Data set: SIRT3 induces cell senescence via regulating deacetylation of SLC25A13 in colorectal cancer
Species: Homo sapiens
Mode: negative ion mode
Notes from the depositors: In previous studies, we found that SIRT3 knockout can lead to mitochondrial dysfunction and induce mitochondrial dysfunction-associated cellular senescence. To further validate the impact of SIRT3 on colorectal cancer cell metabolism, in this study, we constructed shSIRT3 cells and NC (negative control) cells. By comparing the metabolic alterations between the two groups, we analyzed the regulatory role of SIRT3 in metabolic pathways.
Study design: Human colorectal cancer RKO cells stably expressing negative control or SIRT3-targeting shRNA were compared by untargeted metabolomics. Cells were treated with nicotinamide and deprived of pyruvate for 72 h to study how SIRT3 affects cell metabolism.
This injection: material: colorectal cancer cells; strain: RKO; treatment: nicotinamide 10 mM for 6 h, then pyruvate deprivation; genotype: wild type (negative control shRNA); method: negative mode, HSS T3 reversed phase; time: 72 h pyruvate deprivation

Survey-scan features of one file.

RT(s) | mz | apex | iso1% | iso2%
607 | 193.049 | 7.3e5 | - | -
607 | 423.121 | 5.7e5 | 28 | -
607 | 269.138 | 1.6e5 | - | -
608 | 370.168 | 1.7e6 | 19 | -
608 | 283.136 | 6.8e5 | - | -
608 | 123.054 | 4.5e5 | - | -
608 | 257.138 | 1.5e5 | - | -
609 | 150.000 | 1.6e6 | - | -
609 | 138.018 | 1.5e6 | 8 | -
609 | 228.993 | 1.8e5 | - | -
609 | 494.251 | 1.7e5 | - | -
610 | 137.023 | 1.9e6 | 8 | 6
610 | 241.049 | 9.1e5 | - | -
610 | 459.164 | 4.9e5 | 28 | -
610 | 93.033 | 4.4e5 | - | -
610 | 273.133 | 4.2e5 | - | -
610 | 505.170 | 3.4e5 | - | -
610 | 189.930 | 2.6e5 | - | -
610 | 507.185 | 2.5e5 | - | -
611 | 84.027 | 2.9e5 | - | -
611 | 82.039 | 1.9e5 | - | -
611 | 131.035 | 1.8e5 | - | -
611 | 157.060 | 1.7e5 | - | -
612 | 213.112 | 5.0e5 | - | -
612 | 181.070 | 2.3e5 | - | -
613 | 167.930 | 5.8e5 | - | -
613 | 195.809 | 4.7e5 | - | -
613 | 199.803 | 2.5e5 | - | -
613 | 499.277 | 2.4e5 | - | -
613 | 169.927 | 2.2e5 | - | -
613 | 135.893 | 1.5e5 | - | -
615 | 182.987 | 3.2e5 | - | -
615 | 96.836 | 3.1e5 | - | -
615 | 379.232 | 1.5e5 | - | -
616 | 526.221 | 9.0e5 | - | -
616 | 590.344 | 7.1e5 | - | -
616 | 286.128 | 2.2e5 | - | -
616 | 173.924 | 1.9e5 | - | -
617 | 365.116 | 1.7e6 | 20 | -
617 | 464.184 | 1.6e6 | 25 | -
